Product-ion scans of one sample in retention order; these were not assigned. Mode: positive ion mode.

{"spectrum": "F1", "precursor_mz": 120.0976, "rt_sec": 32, "mz": [103.0708, 91.0706, 120.0950, 102.0614, 104.0744, 118.0792, 92.0721], "abundance": [100, 26, 14, 12, 10, 5, 4]}

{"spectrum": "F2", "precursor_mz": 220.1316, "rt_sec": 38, "mz": [124.0908, 98.0390, 95.0648, 142.1008, 96.0981, 113.0772, 125.0981, 202.1209, 130.0802, 112.0885, 90.0721, 132.0598, 184.1096, 203.1236, 97.1015, 195.9439, 185.1142], "abundance": [100, 47, 19, 17, 15, 11, 10, 9, 7, 7, 7, 6, 5, 5, 5, 4, 4]}

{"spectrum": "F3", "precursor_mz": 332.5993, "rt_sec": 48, "mz": [261.1359, 292.0974, 291.0901, 293.1034, 184.1107, 130.0623, 177.0455, 260.1265, 243.0533, 213.1355, 262.1375, 142.0978, 275.0970, 252.0937, 228.1543, 245.1037, 231.0535, 227.1493, 257.0800, 259.1191, 157.1242, 243.1185, 260.0539, 294.0968, 132.0628, 102.0702, 175.0664, 131.0565, 204.0504, 183.1264, 209.0144, 246.1019, 263.1308, 318.0655, 109.0716, 173.0477], "abundance": [100, 50, 38, 31, 30, 29, 18, 17, 17, 17, 16, 16, 15, 13, 12, 12, 11, 11, 11, 10, 9, 8, 8, 7, 7, 7, 7, 6, 6, 6, 6, 6, 6, 6, 5, 5]}

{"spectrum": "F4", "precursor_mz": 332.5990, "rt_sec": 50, "mz": [261.1354, 292.0992, 130.0623, 291.0883, 142.0982, 259.1137, 293.0950, 318.0632, 177.0444, 184.1087, 260.1204, 294.0978, 213.1290, 131.0583, 245.1062, 262.1379, 209.0141, 228.1566, 157.1279, 148.0740, 227.1500, 243.0554, 204.0533, 101.0281, 160.0193, 113.0445, 233.0657, 132.0525, 125.0862, 115.0421, 199.0865, 252.0949, 268.8915, 280.1174, 137.0842, 231.0488], "abundance": [100, 56, 44, 40, 27, 26, 24, 20, 19, 19, 17, 16, 15, 14, 14, 14, 14, 13, 12, 12, 12, 11, 11, 10, 10, 10, 10, 8, 8, 8, 8, 8, 8, 8, 7, 7]}

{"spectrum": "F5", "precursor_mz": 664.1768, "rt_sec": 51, "mz": [437.1530, 566.1942, 293.1049, 567.1967, 177.0454, 438.1545, 622.0331, 231.0536, 335.0905, 259.1197, 568.1970, 548.1833, 357.0959, 261.1307, 439.1463, 184.1086, 325.1094, 503.1656, 359.1137, 535.1290, 288.0776, 540.0005, 146.0255, 159.0675, 142.0996, 209.0142, 183.1278, 131.0606, 295.1050], "abundance": [100, 79, 36, 27, 24, 18, 17, 14, 12, 12, 11, 10, 10, 9, 9, 8, 7, 7, 6, 6, 5, 5, 5, 5, 4, 4, 4, 4, 4]}

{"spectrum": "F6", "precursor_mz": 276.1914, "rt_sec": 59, "mz": [276.1879, 103.0556, 85.0445, 144.1133, 217.1129, 199.1044, 129.0917, 108.1051, 86.0536], "abundance": [100, 14, 13, 8, 7, 7, 4, 3, 3]}

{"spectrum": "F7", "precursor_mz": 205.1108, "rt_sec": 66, "mz": [118.0806, 146.0736, 143.0859, 144.0934, 132.0952, 142.0790, 115.0700, 117.0765, 130.0783, 159.1044, 170.0712, 119.0835, 91.0698, 147.0762], "abundance": [100, 45, 31, 25, 20, 16, 12, 10, 9, 8, 7, 6, 6, 5]}

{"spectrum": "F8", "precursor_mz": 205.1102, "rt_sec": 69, "mz": [118.0799, 146.0740, 143.0868, 144.0931, 132.0953, 142.0773, 115.0696, 117.0746, 170.0709, 147.0790, 119.0853, 159.1072, 130.0790], "abundance": [100, 54, 31, 28, 19, 17, 15, 14, 10, 9, 9, 8, 7]}

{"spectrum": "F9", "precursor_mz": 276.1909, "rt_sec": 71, "mz": [144.1165, 85.0425, 199.1042, 217.1191, 115.0901, 136.0762, 103.0536, 252.9300, 116.0420, 97.0785, 145.1224, 216.9018, 129.0919], "abundance": [100, 53, 35, 25, 23, 21, 19, 16, 12, 12, 11, 11, 10]}

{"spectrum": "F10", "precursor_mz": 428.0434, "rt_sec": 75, "mz": [136.0748, 348.0682, 97.0426, 330.0535, 119.0443, 232.0863, 137.0773, 314.1315, 369.4511, 424.7504, 130.0601, 228.1471], "abundance": [100, 16, 14, 7, 7, 6, 6, 5, 5, 4, 4, 4]}

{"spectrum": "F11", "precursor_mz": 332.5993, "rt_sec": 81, "mz": [261.1341, 292.0979, 293.1005, 130.0613, 291.0895, 142.0974, 177.0449, 204.0488, 275.0916, 263.1282, 243.0526, 184.1089, 227.1508, 257.0844, 228.1600, 157.1210, 259.1179, 159.0672, 109.0672, 160.0223, 101.0309, 156.1107, 209.0093, 136.0815, 231.0566, 317.0985, 139.1140, 149.0853, 247.0933, 260.1288, 110.0856, 294.1042, 245.1081, 157.0574, 262.1396, 113.0682], "abundance": [100, 41, 35, 31, 31, 25, 25, 19, 17, 16, 16, 16, 16, 15, 14, 13, 13, 11, 9, 9, 9, 8, 8, 8, 8, 8, 7, 7, 7, 7, 7, 7, 7, 6, 6, 6]}

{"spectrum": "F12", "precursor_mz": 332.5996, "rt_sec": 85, "mz": [261.1332, 292.0984, 293.1020, 142.0964, 291.0859, 262.1393, 243.0531, 130.0634, 275.0963, 129.1179, 131.0605, 184.1128, 259.1163, 294.0993, 260.1115, 213.1385, 219.0933, 263.1347, 209.0114, 257.0746, 245.1188, 177.0567, 231.0483, 278.0716, 157.0785, 204.0496, 155.0470, 252.0971, 200.1180, 191.0582, 117.0798, 111.0839, 158.0380, 181.0640, 197.1356, 225.0996], "abundance": [100, 34, 22, 21, 20, 18, 16, 14, 14, 12, 12, 12, 11, 11, 11, 10, 10, 9, 9, 8, 8, 8, 7, 7, 6, 6, 5, 5, 5, 5, 5, 5, 5, 5, 5, 5]}

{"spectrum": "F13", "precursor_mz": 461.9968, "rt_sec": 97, "mz": [252.0827, 234.0698, 162.0879, 317.1189, 206.0798, 214.1056, 136.0825, 109.1214, 192.0642, 226.1643, 253.0799, 197.1325, 148.0725, 277.1452, 407.4586, 97.0428, 149.0936, 250.1338, 284.1385, 367.0999, 155.1164, 384.2104, 112.1001, 330.2088, 441.1923, 378.2102, 240.1370, 298.1603, 337.1808, 167.0849, 241.0705, 257.0742, 448.2785, 130.1195, 426.2117, 256.0844], "abundance": [100, 15, 15, 14, 12, 10, 9, 8, 8, 8, 7, 7, 7, 7, 7, 6, 6, 6, 6, 6, 6, 5, 5, 5, 5, 5, 5, 4, 4, 4, 4, 4, 4, 4, 4, 4]}

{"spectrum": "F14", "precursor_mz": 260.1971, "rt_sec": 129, "mz": [144.1145, 85.0434, 201.1252, 129.0924, 162.1312, 136.0750, 115.0731, 130.0903], "abundance": [100, 96, 40, 38, 18, 17, 13, 8]}

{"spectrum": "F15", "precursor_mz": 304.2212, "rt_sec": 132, "mz": [304.2186, 144.1142, 85.0445, 227.1326, 97.1162, 162.1227, 245.1535, 125.1079, 145.1111, 129.0884, 107.0970, 86.0459, 204.1340], "abundance": [100, 32, 24, 10, 8, 7, 5, 5, 5, 4, 4, 3, 3]}

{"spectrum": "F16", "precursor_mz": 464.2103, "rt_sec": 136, "mz": [139.1241, 233.0678, 162.0330, 308.0988, 116.0296, 130.0639, 179.0615, 142.0428, 144.0257, 291.0656, 245.0672, 252.0788, 140.1313, 187.0615, 309.0990, 290.0919, 117.0362, 121.1167, 163.0363, 93.0823, 365.1511, 462.2912, 129.1149, 95.1020, 131.0633, 215.0669, 97.0840, 189.1421, 456.2531, 333.7132, 440.9164, 326.8321, 231.0492, 292.0734, 188.0577, 301.1908], "abundance": [100, 81, 64, 52, 41, 35, 28, 24, 23, 22, 18, 17, 15, 15, 14, 13, 12, 11, 11, 10, 9, 9, 9, 8, 8, 7, 7, 7, 7, 6, 6, 6, 6, 6, 5, 5]}

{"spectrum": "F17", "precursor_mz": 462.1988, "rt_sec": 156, "mz": [177.0434, 230.1268, 231.0517, 162.0340, 387.1612, 130.0639, 131.0579, 233.0681, 95.1030, 144.0229, 243.0510, 289.0568, 333.1499, 288.0716, 160.0213, 109.1135, 142.0463, 185.0521, 137.1100, 170.1154, 113.0502, 116.0309, 388.1574, 273.1339, 212.1111, 298.1172, 213.1023, 399.1599, 245.0643, 181.0660, 145.0736, 178.0431, 92.0319, 306.0742, 369.1574, 334.1539], "abundance": [100, 73, 70, 67, 52, 48, 46, 45, 36, 33, 27, 26, 25, 24, 23, 22, 18, 17, 16, 14, 14, 13, 12, 12, 12, 12, 11, 11, 11, 10, 10, 9, 9, 9, 9, 9]}

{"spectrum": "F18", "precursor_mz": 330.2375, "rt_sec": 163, "mz": [330.2329, 109.1166, 144.1112, 154.1321, 137.0578, 85.0432, 303.2491, 328.2057, 110.1240, 253.1519], "abundance": [100, 41, 15, 14, 13, 13, 10, 10, 8, 7]}

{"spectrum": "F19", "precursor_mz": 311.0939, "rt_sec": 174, "mz": [156.0908, 108.0604, 245.1127, 92.0665, 156.0245, 154.0741, 173.0715, 218.0327, 230.0880, 141.0654, 157.0903, 155.0806, 127.0652, 246.1137, 125.0729], "abundance": [100, 67, 32, 25, 18, 15, 15, 15, 14, 8, 7, 6, 6, 5, 4]}

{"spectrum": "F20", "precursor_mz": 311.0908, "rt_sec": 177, "mz": [156.0889, 311.0877, 108.0591, 245.1172, 218.0308, 92.0649, 236.1689, 154.0787, 156.0247, 155.0811, 93.0680, 230.0948, 141.0655, 157.0925, 127.0665, 157.0254, 174.0700, 115.0655, 109.0635, 246.1109, 231.0833, 173.0665, 128.0667, 140.0618, 126.0825, 139.0605, 159.0762], "abundance": [100, 72, 63, 35, 21, 20, 18, 18, 15, 14, 12, 12, 10, 10, 9, 9, 8, 8, 8, 7, 7, 6, 6, 5, 5, 5, 5]}

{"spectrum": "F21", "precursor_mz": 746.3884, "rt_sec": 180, "mz": [129.1166, 120.0951, 136.0908, 240.1416, 201.1294, 226.1349, 244.1353, 199.1132, 312.1672, 115.0984, 217.0926, 277.1307, 181.1027, 130.1196, 249.1357, 603.3180, 331.1649, 292.1663, 357.2076, 268.1411, 241.1338, 141.1114, 155.0993, 205.1112, 314.1418, 265.1372, 355.1700, 227.1156, 247.1172, 169.1418, 186.1336, 167.1008, 209.1042, 325.1960, 121.1000, 384.1616], "abundance": [100, 66, 42, 37, 21, 20, 18, 16, 16, 15, 14, 14, 13, 13, 13, 12, 12, 12, 11, 11, 11, 10, 10, 10, 10, 10, 10, 9, 9, 9, 9, 9, 9, 9, 8, 8]}

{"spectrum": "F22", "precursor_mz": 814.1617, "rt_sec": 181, "mz": [644.3509, 644.8515, 686.5790, 129.1164, 686.3774, 764.8096, 645.3489, 686.7748, 720.3879, 764.6622, 772.9539, 120.0971, 780.1754, 779.9333, 765.0998, 764.9445, 226.1366, 331.1665, 720.5952, 780.6826, 780.4343, 764.5262, 686.9744, 780.9263, 707.9057, 779.6824, 686.1732, 284.1307, 199.1169, 687.1766, 687.3686, 772.5351], "abundance": [100, 81, 56, 53, 49, 41, 37, 36, 33, 33, 33, 30, 29, 29, 29, 28, 25, 24, 24, 22, 21, 21, 20, 20, 19, 18, 18, 17, 16, 16, 15, 15]}

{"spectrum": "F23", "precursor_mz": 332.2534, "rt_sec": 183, "mz": [255.1672, 144.1165, 273.1797, 85.0454, 135.1300, 256.1729, 107.1034, 129.0924, 97.0801, 112.1042, 145.0634, 103.0571, 185.0274, 204.1306, 145.1172, 111.1241, 153.1364], "abundance": [100, 59, 31, 30, 21, 17, 14, 12, 11, 8, 7, 7, 6, 5, 5, 5, 5]}

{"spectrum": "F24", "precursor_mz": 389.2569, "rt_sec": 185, "mz": [389.2561, 387.2403, 130.0750, 337.1813, 214.0741, 136.0697], "abundance": [100, 25, 4, 4, 3, 3]}

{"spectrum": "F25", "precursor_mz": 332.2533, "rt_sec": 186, "mz": [332.2490, 255.1650, 273.1782, 85.0483, 144.1123, 129.0933, 256.1655, 111.1262, 103.0578, 204.1329], "abundance": [100, 12, 7, 6, 5, 3, 3, 2, 2, 2]}

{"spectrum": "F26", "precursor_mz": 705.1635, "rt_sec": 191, "mz": [129.1168, 120.0960, 110.0851, 187.1536, 668.9036, 669.4174, 215.1512, 525.6539, 654.1162, 260.1246, 136.0911, 649.3680, 264.1161, 143.1286, 284.1715, 659.5066, 101.0862, 482.2760, 653.3632, 616.9414, 159.1009, 567.2905, 261.1283, 642.6562, 656.3417, 130.1156, 315.1872], "abundance": [100, 53, 28, 27, 25, 22, 20, 16, 16, 15, 15, 15, 14, 13, 13, 13, 13, 13, 13, 12, 12, 12, 12, 12, 12, 12, 12]}

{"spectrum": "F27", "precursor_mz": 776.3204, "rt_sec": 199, "mz": [129.1150, 120.0951, 159.1019, 110.0859, 298.1649, 136.0856, 282.1429, 229.0898, 102.0697, 327.1398, 245.0821, 239.1241, 202.1286, 186.1368, 243.1459, 258.1506, 240.1441, 114.0707, 316.1898, 226.1274, 667.3885, 300.1349, 313.1600, 215.1419, 471.2535, 326.1786, 121.0962, 201.1291, 143.1317, 216.1450, 197.1322, 237.1355, 260.1176, 231.1209, 340.1782, 398.2183], "abundance": [100, 93, 45, 22, 18, 17, 17, 15, 15, 14, 14, 14, 13, 13, 13, 13, 12, 12, 11, 11, 11, 11, 10, 10, 10, 10, 10, 10, 10, 10, 10, 10, 9, 9, 9, 9]}

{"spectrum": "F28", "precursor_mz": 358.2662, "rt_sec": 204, "mz": [358.2637, 95.1017, 144.1177, 85.0478, 299.1912, 103.0530, 281.1836, 137.1446, 161.1501, 119.1002, 204.1140], "abundance": [100, 12, 9, 7, 6, 5, 5, 3, 3, 3, 1]}

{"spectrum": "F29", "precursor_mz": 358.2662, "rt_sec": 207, "mz": [358.2625, 95.0995, 144.1133, 281.1780, 299.1975, 161.1500, 129.0954, 162.1306, 119.1031, 105.0874], "abundance": [100, 13, 11, 4, 4, 3, 3, 3, 3, 2]}

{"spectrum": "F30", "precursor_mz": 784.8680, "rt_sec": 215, "mz": [129.1159, 120.0971, 110.0872, 159.1019, 243.1462, 136.0898, 101.0868, 229.1360, 141.1124, 225.1143, 328.1581, 167.1020, 217.0946, 226.1299, 231.1347, 130.1160, 130.0746, 355.1795, 180.0946, 339.2021, 127.1000, 389.1352, 235.1268, 282.1863, 260.0983, 113.0850, 258.1667, 370.1918, 705.3597, 330.1752, 169.1059, 186.1106, 249.1381, 278.1622, 214.1275, 227.1162], "abundance": [100, 73, 46, 30, 18, 17, 16, 16, 15, 15, 15, 15, 14, 13, 13, 13, 12, 12, 11, 11, 11, 10, 10, 10, 9, 9, 9, 9, 9, 8, 8, 8, 8, 8, 8, 8]}

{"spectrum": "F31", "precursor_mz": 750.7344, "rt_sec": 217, "mz": [129.1158, 110.0873, 120.0950, 136.0883, 159.1045, 143.1319, 227.1136, 231.1305, 170.0761, 141.1136, 209.1107, 240.1371, 215.1448, 286.1587, 186.1038, 398.1844, 652.3353, 131.0798, 101.0855, 485.2680, 217.0963, 353.1712, 254.1622, 229.1217, 315.1456, 239.1361, 440.2547, 547.3225, 258.1548, 369.1980, 195.0996, 212.1400, 249.1608, 336.1848, 368.1919, 330.1685], "abundance": [100, 36, 33, 26, 24, 21, 19, 17, 15, 15, 15, 14, 14, 14, 13, 12, 12, 12, 12, 12, 11, 11, 11, 11, 11, 11, 11, 11, 10, 10, 10, 10, 10, 10, 10, 10]}

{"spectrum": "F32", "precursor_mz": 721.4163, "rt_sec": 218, "mz": [129.1177, 110.0864, 120.0947, 136.0890, 130.0756, 201.1232, 159.1037, 102.0662, 171.1205, 143.1272, 104.0695, 229.1200, 215.1444, 242.1925, 260.1534, 330.1728, 216.1365, 258.1559, 183.1552, 227.1345, 300.1536, 195.0936, 315.1774, 328.1523, 341.1802, 432.2373, 592.3324, 636.3163, 101.0863, 252.1256, 340.1478, 383.1998, 508.3592, 199.1164, 260.0858, 199.1957], "abundance": [100, 63, 62, 39, 35, 25, 21, 20, 19, 18, 17, 17, 17, 17, 16, 16, 15, 14, 14, 14, 14, 13, 13, 13, 13, 13, 13, 13, 13, 13, 13, 13, 13, 13, 13, 12]}

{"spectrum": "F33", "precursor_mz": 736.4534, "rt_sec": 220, "mz": [129.1153, 120.0956, 136.0894, 159.1042, 212.1102, 226.1310, 243.1382, 130.0869, 201.1293, 143.1310, 110.0881, 167.0981, 181.0736, 284.1532, 186.1320, 215.1417, 297.1646, 341.1873, 360.1573, 102.0719, 213.1020, 334.1524, 430.2174, 104.0677, 316.1434, 223.1611, 244.1239, 372.1901, 402.2205, 183.1179, 198.1281, 139.1003, 632.3215, 240.1386, 273.1375, 277.1271], "abundance": [100, 86, 29, 21, 19, 17, 16, 15, 14, 14, 14, 13, 11, 11, 10, 10, 10, 9, 9, 9, 9, 9, 9, 9, 9, 9, 9, 9, 9, 9, 9, 9, 9, 8, 8, 8]}

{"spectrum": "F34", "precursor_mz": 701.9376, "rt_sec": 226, "mz": [129.1145, 120.0968, 231.1313, 159.1053, 136.0878, 110.0870, 112.1034, 195.0963, 102.0711, 132.0935, 265.1259, 200.1494, 284.1166, 212.1144, 130.0800, 103.0710, 271.1405, 279.1522, 636.3594, 296.1729, 205.1143, 183.1548, 171.1220, 237.1321, 197.1425, 272.1651, 228.1440, 244.1119, 324.1277, 486.2141, 665.3458, 262.1301, 93.0665, 232.1230, 568.3114, 294.1560], "abundance": [100, 64, 46, 41, 39, 38, 29, 28, 21, 18, 17, 16, 15, 15, 14, 14, 14, 14, 13, 13, 12, 12, 12, 12, 12, 12, 11, 11, 11, 11, 11, 11, 11, 11, 11, 11]}

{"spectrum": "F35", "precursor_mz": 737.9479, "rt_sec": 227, "mz": [129.1155, 120.0952, 159.1030, 136.0901, 110.0866, 130.0862, 231.1321, 238.1288, 132.0925, 201.1317, 102.0707, 142.0809, 169.1511, 265.1270, 104.0679, 101.0898, 212.1205, 252.1335, 197.1356, 167.1032, 221.1109, 112.1006, 251.1601, 216.1324, 228.1348, 357.1773, 239.1253, 195.1092, 170.0721, 211.1474, 277.1491, 91.0689, 250.1214, 310.2144, 385.2149, 609.3323], "abundance": [100, 70, 51, 48, 41, 39, 33, 27, 23, 22, 21, 18, 17, 17, 16, 16, 16, 16, 15, 15, 15, 15, 15, 15, 14, 14, 14, 13, 13, 13, 13, 12, 12, 12, 12, 12]}

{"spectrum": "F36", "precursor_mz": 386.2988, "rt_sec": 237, "mz": [144.1150, 85.0466, 95.1026, 189.1682, 133.1162, 125.1142, 328.2433, 309.2066], "abundance": [100, 39, 38, 37, 30, 26, 21, 21]}

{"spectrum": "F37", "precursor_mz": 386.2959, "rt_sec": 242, "mz": [144.1169, 85.0435, 91.0683, 109.1209, 95.1043, 327.2158, 309.2163], "abundance": [100, 39, 27, 27, 22, 22, 15]}

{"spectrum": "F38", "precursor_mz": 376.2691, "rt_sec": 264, "mz": [292.2081, 302.1931, 293.2001, 209.1384, 218.1408, 275.1814, 358.2499, 208.1545, 303.1948, 294.1954, 219.1234, 125.0834, 126.0693, 276.1924, 191.1229], "abundance": [100, 69, 47, 41, 30, 28, 16, 15, 11, 10, 9, 9, 5, 4, 4]}

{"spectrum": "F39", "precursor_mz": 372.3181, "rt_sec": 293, "mz": [372.3167, 313.2451, 314.2372, 85.0453, 211.2112, 229.2222, 315.2336], "abundance": [100, 33, 17, 10, 9, 5, 5]}

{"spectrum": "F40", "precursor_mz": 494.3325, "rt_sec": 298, "mz": [184.0840, 104.1218, 476.3106, 125.0124, 311.2643, 258.1172, 477.3152, 186.0861, 185.0852, 478.3604], "abundance": [100, 37, 26, 15, 14, 13, 6, 6, 4, 4]}

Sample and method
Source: Mus musculus
Acquired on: micrOTOF-Q II
Preparation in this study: Heart tissue extracted into aqueous and organic phases; analysed by LC-MS on a micrOTOF-Q II.
This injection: material: heart tissue; treatment: infected with Trypanosoma cruzi; strain: C3H/HeJ; extract: aqueous
Title: Determinants of Chagas disease progression
Tags: Chagas disease, Trypanosoma cruzi, heart, cardiac, GNPS, mouse
MassIVE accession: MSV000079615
